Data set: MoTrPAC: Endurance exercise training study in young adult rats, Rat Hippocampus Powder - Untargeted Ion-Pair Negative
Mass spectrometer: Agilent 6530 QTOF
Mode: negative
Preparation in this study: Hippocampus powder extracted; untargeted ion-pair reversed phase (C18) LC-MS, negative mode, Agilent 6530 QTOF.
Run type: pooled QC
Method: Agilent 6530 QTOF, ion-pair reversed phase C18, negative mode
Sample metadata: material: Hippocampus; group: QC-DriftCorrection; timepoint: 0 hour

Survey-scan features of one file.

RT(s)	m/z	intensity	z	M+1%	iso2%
404	570.282	1.3e3	-	-	-
404	1179.020	1.2e3	-	-	-
404	560.952	9.5e2	-	-	-
404	1106.976	9.5e2	-	-	-
404	290.965	9.4e2	-	-	-
405	78.960	3.0e3	-	-	-
405	844.956	2.0e3	-	-	-
405	1134.971	2.0e3	-	-	-
405	485.012	1.8e3	-	-	-
405	946.989	1.8e3	-	-	-
405	484.960	1.8e3	-	-	-
405	1044.967	1.7e3	-	-	-
405	580.981	1.7e3	-	-	-
405	866.937	1.6e3	-	-	-
405	1136.935	1.5e3	-	-	-
405	1142.944	1.3e3	-	-	-
405	1158.911	1.3e3	-	-	-
405	768.960	1.3e3	-	-	-
405	1120.964	1.2e3	-	-	-
405	1037.934	1.2e3	-	-	-
405	470.998	1.1e3	-	-	-
405	964.916	1.1e3	-	-	-
405	1056.918	9.9e2	-	-	-
406	1060.930	1.7e3	-	-	-
406	341.005	1.6e3	-	-	-
406	534.187	1.2e3	-	-	-
406	506.998	1.2e3	-	-	-
406	776.932	1.1e3	-	-	-
407	482.102	2.7e3	-	-	-
407	477.015	1.8e3	-	-	-
407	1066.949	1.2e3	-	-	-
408	1039.101	3.1e3	-	-	-
408	1054.060	2.1e3	-	-	-
408	860.061	1.9e3	-	-	-
408	868.085	1.3e3	-	-	-
408	1002.004	1.3e3	-	-	-
408	1180.024	1.3e3	-	-	-
408	130.944	1.1e3	-	-	-
409	844.097	4.3e3	-	-	-
409	516.040	4.2e3	-	-	-
409	522.054	4.2e3	-	-	-
409	1173.160	4.1e3	1	105	-
409	694.067	4.1e3	-	-	-
409	1023.131	3.8e3	1	46	-
409	792.046	3.5e3	-	-	-
409	688.053	3.2e3	-	-	-
409	1195.146	3.0e3	1	79	-
409	770.061	2.3e3	-	-	-
409	620.029	2.2e3	-	-	-
409	982.021	2.0e3	-	-	-
409	851.118	1.8e3	-	-	-
409	1025.100	1.6e3	-	-	-
409	588.090	1.6e3	-	-	-
409	96.970	1.3e3	-	-	-
409	865.073	1.3e3	-	-	-
409	1180.184	1.2e3	-	-	-
409	486.047	1.2e3	-	-	-
409	654.114	1.1e3	-	-	-
410	1158.200	4.2e3	-	-	-
410	905.132	4.1e3	1	62	-
410	995.136	3.6e3	1	63	36
410	1130.202	3.4e3	1	59	36
410	841.092	3.3e3	1	39	53
410	921.098	2.5e3	-	-	-
410	1192.144	2.4e3	1	40	-
410	1084.164	2.3e3	-	-	-
410	679.105	2.1e3	-	-	-
410	1160.197	2.0e3	-	-	-
410	580.121	2.0e3	-	-	-
410	1100.130	1.9e3	-	-	-
410	1148.179	1.6e3	-	-	-
410	1114.740	1.4e3	2	189	-
410	982.999	1.3e3	-	-	-
410	1020.124	1.3e3	-	-	-
410	1151.174	1.2e3	-	-	-
411	986.188	4.2e3	1	51	-
411	755.101	4.1e3	1	45	-
411	1170.159	2.9e3	1	52	69
411	1040.200	2.6e3	1	53	-
411	739.042	2.1e3	-	-	-
411	1181.768	2.0e3	1	99	-
411	1103.746	2.0e3	1	42	-
411	1096.761	1.7e3	-	-	-
411	741.039	1.5e3	-	-	-
411	1191.236	1.4e3	-	-	-
411	330.060	1.4e3	-	-	-
411	1066.225	1.4e3	-	-	-
411	1178.765	1.4e3	1	77	-
411	1095.760	1.2e3	-	-	-
411	1163.224	1.2e3	2	97	-
412	998.144	4.6e3	1	50	74
412	406.002	4.2e3	-	-	-
412	749.086	3.9e3	-	-	-
412	1159.789	3.9e3	2	95	-
412	1170.779	3.7e3	2	85	-
412	1114.237	3.6e3	1	73	48
412	498.100	2.7e3	-	-	-
412	1074.786	2.6e3	-	-	-
412	1122.770	2.4e3	2	88	-
412	1133.760	2.4e3	1	66	-
412	143.047	2.4e3	-	-	-
412	325.991	2.0e3	-	-	-
412	128.036	1.9e3	-	-	-
412	288.066	1.9e3	-	-	-
412	1189.761	1.7e3	2	86	-
412	691.062	1.7e3	-	-	-
412	666.075	1.6e3	-	-	-
412	1097.118	1.6e3	-	-	-
412	567.107	1.6e3	-	-	-
412	228.098	1.4e3	-	-	-
412	1092.252	1.4e3	-	-	-
412	1096.120	1.4e3	-	-	-
412	1144.753	1.2e3	-	-	-
412	667.132	1.1e3	-	-	-
412	767.055	1.1e3	-	-	-
412	1018.227	1.1e3	-	-	-
412	1093.752	1.0e3	-	-	-
412	410.060	1.0e3	-	-	-
413	476.075	4.6e3	-	-	-
413	1084.770	2.3e3	2	88	-
413	920.243	2.0e3	-	-	-
413	191.020	2.0e3	-	-	-
413	667.078	1.9e3	-	-	-
413	1189.746	1.8e3	2	84	-
413	1154.195	1.6e3	-	-	-
413	735.052	1.4e3	-	-	-
413	1140.766	1.2e3	-	-	-
413	1055.729	1.0e3	-	-	-
414	1037.195	3.5e3	1	39	-
414	1070.179	2.1e3	1	47	-
414	805.139	1.6e3	-	-	-
414	621.148	1.4e3	-	-	-
414	1054.217	1.4e3	-	-	-
414	1110.134	1.2e3	-	-	-
414	1079.177	1.2e3	-	-	-
415	941.128	4.6e3	1	36	28
415	747.133	4.5e3	1	27	-
415	867.092	3.9e3	1	34	-
415	1098.180	2.9e3	1	49	-
415	936.196	2.4e3	-	-	-
415	1092.168	2.1e3	-	-	-
415	508.101	1.6e3	-	-	-
415	407.005	1.5e3	-	-	-
415	1059.175	1.4e3	-	-	-
415	360.087	1.4e3	-	-	-
415	740.037	1.3e3	-	-	-
416	612.064	3.7e3	1	26	-
416	957.096	2.4e3	-	-	-
416	746.039	2.2e3	-	-	-
416	316.097	2.0e3	-	-	-
416	861.077	1.8e3	-	-	-
416	498.056	1.6e3	-	-	-
416	806.056	1.2e3	-	-	-
416	1061.085	1.2e3	-	-	-
416	1129.102	1.1e3	1	72	-
416	338.066	9.4e2	-	-	-
417	1031.989	4.1e3	1	35	-
417	897.075	3.5e3	1	34	36
417	785.084	3.0e3	1	28	-
417	730.111	2.9e3	1	42	-
417	448.112	2.3e3	-	-	-
417	680.001	2.2e3	-	-	-
417	1075.103	2.1e3	-	-	-
417	1114.155	1.9e3	-	-	-
417	288.120	1.6e3	-	-	-
417	875.088	1.6e3	-	-	-
417	1143.041	1.5e3	-	-	-
417	1188.189	1.5e3	-	-	-
417	1132.116	1.5e3	-	-	-
417	1134.115	1.4e3	-	-	-
417	416.974	1.2e3	-	-	-
417	282.999	1.2e3	-	-	-
417	1053.119	1.2e3	-	-	-
417	801.125	1.1e3	-	-	-
417	995.054	1.1e3	-	-	-
417	937.033	1.0e3	-	-	-
418	426.035	4.5e3	-	-	-
418	686.019	4.4e3	1	28	-
418	903.092	4.1e3	1	29	-
418	552.044	3.8e3	-	-	-
418	589.992	3.1e3	-	-	-
418	210.911	3.0e3	-	-	-
418	701.984	2.1e3	-	-	-
418	963.109	2.0e3	-	-	-
418	617.184	1.9e3	-	-	-
418	753.178	1.8e3	-	-	-
418	1091.071	1.8e3	-	-	-
418	979.081	1.8e3	-	-	-
418	490.928	1.8e3	-	-	-
418	1031.050	1.7e3	-	-	-
418	473.988	1.6e3	-	-	-
418	883.060	1.5e3	-	-	-
418	732.022	1.5e3	-	-	-
418	611.145	1.5e3	-	-	-
418	1009.065	1.4e3	-	-	-
418	1190.146	1.3e3	-	-	-
418	553.993	1.3e3	-	-	-
418	665.984	1.2e3	-	-	-
418	1197.162	1.2e3	-	-	-
418	1149.066	1.2e3	-	-	-
418	873.997	1.2e3	-	-	-
418	803.054	1.2e3	-	-	-
418	740.026	1.2e3	-	-	-
418	1115.135	1.1e3	-	-	-
418	835.959	1.0e3	-	-	-
418	304.981	9.9e2	-	-	-
418	477.080	9.6e2	-	-	-
419	446.097	3.3e3	-	-	-
419	1015.086	3.3e3	1	37	-
419	456.019	3.2e3	-	-	-
419	1001.067	2.4e3	1	39	-
419	672.003	2.2e3	-	-	-
419	820.000	2.0e3	-	-	-
419	634.046	2.0e3	-	-	-
419	791.098	1.9e3	1	34	-
419	629.115	1.8e3	-	-	-
419	813.973	1.7e3	-	-	-
419	628.031	1.7e3	-	-	-
419	244.961	1.6e3	-	-	-
419	919.059	1.6e3	1	45	-
419	887.144	1.6e3	-	-	-
419	889.075	1.4e3	-	-	-
419	804.046	1.4e3	1	71	-
419	378.935	1.4e3	-	-	-
419	947.950	1.3e3	-	-	-
419	356.952	1.3e3	-	-	-
419	596.900	1.2e3	-	-	-
419	791.988	1.2e3	-	-	-
419	1023.047	1.0e3	-	-	-
420	558.077	4.2e3	1	30	-
420	110.986	3.5e3	-	-	-
420	819.992	2.4e3	-	-	-
420	178.885	2.4e3	-	-	-
420	865.159	1.9e3	-	-	-
420	560.009	1.5e3	-	-	-
420	723.968	1.5e3	-	-	-
420	880.014	1.5e3	-	-	-
420	1129.024	1.4e3	-	-	-
420	1037.072	1.4e3	-	-	-
420	1165.020	1.4e3	-	-	-
420	807.065	1.4e3	-	-	-
420	1113.062	1.3e3	-	-	-
420	933.933	1.3e3	-	-	-
420	1135.044	1.3e3	-	-	-
420	953.970	1.2e3	-	-	-
420	607.968	1.1e3	-	-	-
420	799.959	1.1e3	-	-	-
420	1171.045	1.1e3	-	-	-
420	650.020	1.0e3	-	-	-
420	1133.113	9.9e2	-	-	-
420	477.998	9.5e2	-	-	-
421	1051.948	2.3e3	1	40	-
421	805.979	2.0e3	-	-	-
421	96.970	2.0e3	-	-	-
421	692.052	1.5e3	-	-	-
421	341.003	1.5e3	-	-	-
421	938.026	1.3e3	-	-	-
421	917.974	1.3e3	-	-	-
421	410.063	1.2e3	-	-	-
421	939.962	1.2e3	-	-	-
421	486.047	1.1e3	-	-	-
421	550.951	1.0e3	-	-	-
422	550.111	2.7e3	-	-	-
422	328.937	1.7e3	-	-	-
422	596.012	1.3e3	-	-	-
422	1033.986	1.3e3	-	-	-
422	969.932	1.3e3	-	-	-
422	1013.992	9.9e2	-	-	-
423	957.975	1.2e3	-	-	-
424	1037.934	1.6e3	-	-	-
424	496.961	1.4e3	-	-	-
427	991.165	2.0e3	-	-	-
427	672.258	1.5e3	-	-	-
427	928.117	1.1e3	-	-	-
428	914.100	2.3e3	1	47	-
428	894.050	2.1e3	1	39	-
428	908.068	2.0e3	-	-	-
428	812.042	1.6e3	-	-	-
428	985.141	1.5e3	-	-	-
428	1028.026	1.1e3	-	-	-
428	931.050	9.8e2	-	-	-
429	229.012	4.3e3	-	-	-
429	963.156	3.9e3	1	51	-
429	906.135	3.8e3	1	39	-
429	468.129	3.1e3	-	-	-
429	818.059	2.1e3	-	-	-
429	832.096	2.1e3	-	-	-
429	319.044	1.2e3	-	-	-
429	880.033	1.1e3	-	-	-
429	718.020	1.1e3	-	-	-
429	1042.048	1.1e3	-	-	-
429	696.012	9.8e2	-	-	-
430	601.079	2.3e3	2	53	-
430	652.047	1.9e3	-	-	-
430	864.125	1.8e3	-	-	-
430	798.027	1.2e3	-	-	-
430	1131.235	1.1e3	-	-	-
431	1015.639	3.4e3	2	85	-
431	982.151	2.3e3	1	42	-
431	408.012	2.1e3	-	-	-
431	820.091	2.0e3	-	-	-
431	1086.134	1.4e3	1	65	-
431	1068.623	1.2e3	-	-	-
431	809.155	1.2e3	-	-	-
431	963.093	1.2e3	-	-	-
431	1071.634	1.2e3	1	72	-
431	951.606	1.0e3	-	-	-
431	1138.619	1.0e3	2	93	-
432	1012.631	4.0e3	2	84	-
432	576.031	3.7e3	1	25	49
432	638.025	3.5e3	1	29	-
432	726.041	2.1e3	-	-	-
432	1064.627	1.7e3	1	90	-
432	1023.622	1.2e3	2	117	-
432	831.138	1.1e3	-	-	-
433	954.615	2.5e3	2	82	-
433	856.099	2.0e3	-	-	-
433	559.024	1.7e3	-	-	-
433	655.994	1.4e3	-	-	-
433	802.022	1.4e3	1	65	-
433	730.091	1.1e3	-	-	-
433	819.057	1.1e3	-	-	-
434	720.054	4.6e3	1	24	37
434	952.139	2.1e3	1	30	-
434	196.029	2.0e3	-	-	-
434	826.108	1.3e3	-	-	-
434	772.099	1.1e3	-	-	-
434	842.070	1.1e3	1	58	-
434	660.008	1.1e3	-	-	-
435	612.071	1.7e3	2	69	-
435	766.087	1.3e3	-	-	-
435	902.094	1.3e3	-	-	-
436	603.049	1.7e3	-	-	-
436	1108.114	1.2e3	-	-	-
436	674.336	1.0e3	-	-	-
436	1177.160	1.0e3	2	101	-
436	863.106	9.7e2	-	-	-
436	1083.118	9.6e2	-	-	-
437	322.045	4.3e3	-	-	-
437	1023.102	2.8e3	-	-	-
437	1105.108	2.6e3	1	38	-
437	823.628	1.4e3	-	-	-
437	566.106	1.3e3	-	-	-
437	508.109	1.2e3	-	-	-
437	1141.103	1.1e3	-	-	-
438	1029.114	2.4e3	1	39	-
438	692.112	1.8e3	1	46	-
438	966.095	1.7e3	-	-	-
438	983.994	1.7e3	-	-	-
438	1092.110	9.6e2	1	66	-
439	645.096	4.6e3	1	28	-
439	519.053	2.9e3	-	-	-
439	982.021	2.1e3	-	-	-
439	1127.091	1.8e3	-	-	-
439	358.948	1.5e3	-	-	-
439	1064.070	1.4e3	-	-	-
439	1042.077	1.1e3	-	-	-
439	119.948	9.4e2	-	-	-
440	259.023	3.2e3	-	-	-
440	404.047	1.1e3	-	-	-
440	100.935	9.5e2	-	-	-
441	604.057	2.6e3	1	21	-
442	426.029	1.2e3	-	-	-
443	422.998	1.6e3	-	-	-
443	463.010	1.3e3	-	-	-
444	505.001	1.6e3	-	-	-
446	171.987	1.1e3	-	-	-
446	532.992	1.0e3	-	-	-
447	574.041	1.2e3	-	-	-
448	552.065	1.5e3	-	-	-
449	103.004	4.5e3	-	-	-
449	481.006	2.9e3	-	-	-
449	459.029	2.6e3	-	-	-
449	584.980	1.6e3	-	-	-
449	437.001	1.1e3	-	-	-
450	229.011	3.2e3	-	-	-
450	1024.008	2.7e3	1	39	-
450	590.999	1.6e3	-	-	-
450	1008.012	1.1e3	-	-	-
450	601.105	9.6e2	-	-	-
451	465.002	1.5e3	-	-	-
451	550.112	1.4e3	-	-	-
451	733.004	1.4e3	-	-	-
451	87.010	1.3e3	-	-	-
451	602.110	1.3e3	-	-	-
451	568.979	1.1e3	-	-	-
452	350.110	3.1e3	-	-	-
452	580.129	1.8e3	-	-	-
452	458.987	1.2e3	-	-	-
452	476.102	1.2e3	-	-	-
452	342.075	1.2e3	-	-	-
452	281.082	1.1e3	-	-	-
452	600.978	1.0e3	-	-	-
452	141.018	9.4e2	-	-	-
454	187.981	1.9e3	-	-	-
454	511.020	1.7e3	-	-	-
454	497.007	1.4e3	-	-	-
454	214.181	1.1e3	-	-	-
455	489.040	1.6e3	-	-	-
455	490.988	1.2e3	-	-	-
